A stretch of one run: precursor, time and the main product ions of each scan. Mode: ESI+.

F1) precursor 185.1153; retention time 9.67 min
strong (>30%): 185.1172
medium (5-30%): 98.9667 111.1186 113.9636 116.9700 117.9792 119.9766 126.9690 127.0952 131.9769 139.9882 140.1156 140.9918 141.9759 143.9619 143.9940 145.9558 151.1088 153.0929 159.0031 161.9619 162.9668 163.0214 163.1165 164.0500 179.9122 179.9852 181.1166

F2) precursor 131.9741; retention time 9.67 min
strong (>30%): 106.0143 109.0469 111.0197 120.0156 121.0263 129.0288 131.9775
medium (5-30%): 97.0091 107.0147 108.9574 109.0190 110.0166 112.9643 113.9586 115.9681

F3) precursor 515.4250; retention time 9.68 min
strong (>30%): 359.2844 359.7800 368.2890 368.7871 515.4255
medium (5-30%): 115.9618 128.0338 130.8619 186.1132 200.1611 212.9503 221.1440 242.1408 253.9849 267.1723 298.0837 301.1176 331.2830 339.9732 345.1580 350.2828 360.0115 360.2899 361.0131 369.2932 488.9868 507.4225 513.3813

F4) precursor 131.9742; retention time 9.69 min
strong (>30%): 86.0981 87.0991 111.0213 114.0913 120.0244 131.9752
medium (5-30%): 86.0578 90.9026 91.0402 97.0119 106.0161 108.9599 113.9691 116.9697 121.0213 121.0368

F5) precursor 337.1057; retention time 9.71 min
strong (>30%): 337.1070
medium (5-30%): 133.0961 139.1524 151.0983 263.8585 266.9869 271.8783 272.1717 277.1508 277.2036 287.1671 313.0872 315.1019 319.2867
weak (<5%): 321.2173 330.0297 335.2356 335.2937

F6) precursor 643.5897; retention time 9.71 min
strong (>30%): 171.0144 643.5876
medium (5-30%): 137.0082 153.0022 154.0029 155.0196 172.0131 391.3058 392.3101
weak (<5%): 109.1338 121.0156 122.0179 127.0736 133.9957 155.1502 156.0231 158.9932 167.0868 173.0150 177.1153 178.1207 189.0185 381.1661 393.2529 393.2963 407.2179 516.4359 638.6178

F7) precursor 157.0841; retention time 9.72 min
strong (>30%): 157.0856
medium (5-30%): 74.9351 98.0227 102.0864 115.0400 133.9715
weak (<5%): 83.0474

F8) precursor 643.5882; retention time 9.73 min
strong (>30%): 171.0138 643.5894
medium (5-30%): 137.0072 153.0039 155.0193 172.0152 391.3047 392.3104
weak (<5%): 121.0144 139.0238 157.0149 173.0148 196.0811 203.1283 309.2447 323.2616 342.8602 393.3028 407.2953 429.8377 452.2513 476.2702 477.9065 478.4103 481.8763 604.0427 625.5572 641.4322

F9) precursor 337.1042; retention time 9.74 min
strong (>30%): 337.1057
medium (5-30%): 111.0803 141.1270 149.0214 151.0883 192.1060 198.8783 209.8892 236.8789 257.2590 263.2014 308.9014 314.2644 317.2803 327.2948 335.1248 335.2194 335.2661 335.3076 335.3334
weak (<5%): 89.0609 97.0983 161.9780 162.9088 294.2231 313.2041 332.7895

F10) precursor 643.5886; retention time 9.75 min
strong (>30%): 171.0141 643.5881
medium (5-30%): 137.0092 153.0054 391.3054 392.3079
weak (<5%): 121.0116 122.0130 123.0001 155.0187 156.0218 172.0180 173.0141 320.2427 373.2984 391.2020 393.2961 407.3072 408.3057 432.7175 441.2812 477.8729 505.0345 506.3271 515.4294 625.5563 632.9810 641.3439

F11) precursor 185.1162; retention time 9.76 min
strong (>30%): 185.1159
medium (5-30%): 93.0714 116.9680 117.9820 118.9802 136.9504 138.9781 139.9886 140.9921 143.9496 144.9637 161.9697 163.0885 163.9603 179.9818 181.9514 181.9757
weak (<5%): 121.0983 163.1128

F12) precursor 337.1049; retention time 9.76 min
strong (>30%): 337.1031
medium (5-30%): 93.0336 97.1037 119.0332 123.0421 166.9806 179.1098 191.1789 203.0246 207.0954 213.8568 257.0699 303.2366 305.1106 318.3004 319.2856 321.2681 326.9211 335.1767 335.2566 335.2934

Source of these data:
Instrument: maXis
Run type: blank
Project: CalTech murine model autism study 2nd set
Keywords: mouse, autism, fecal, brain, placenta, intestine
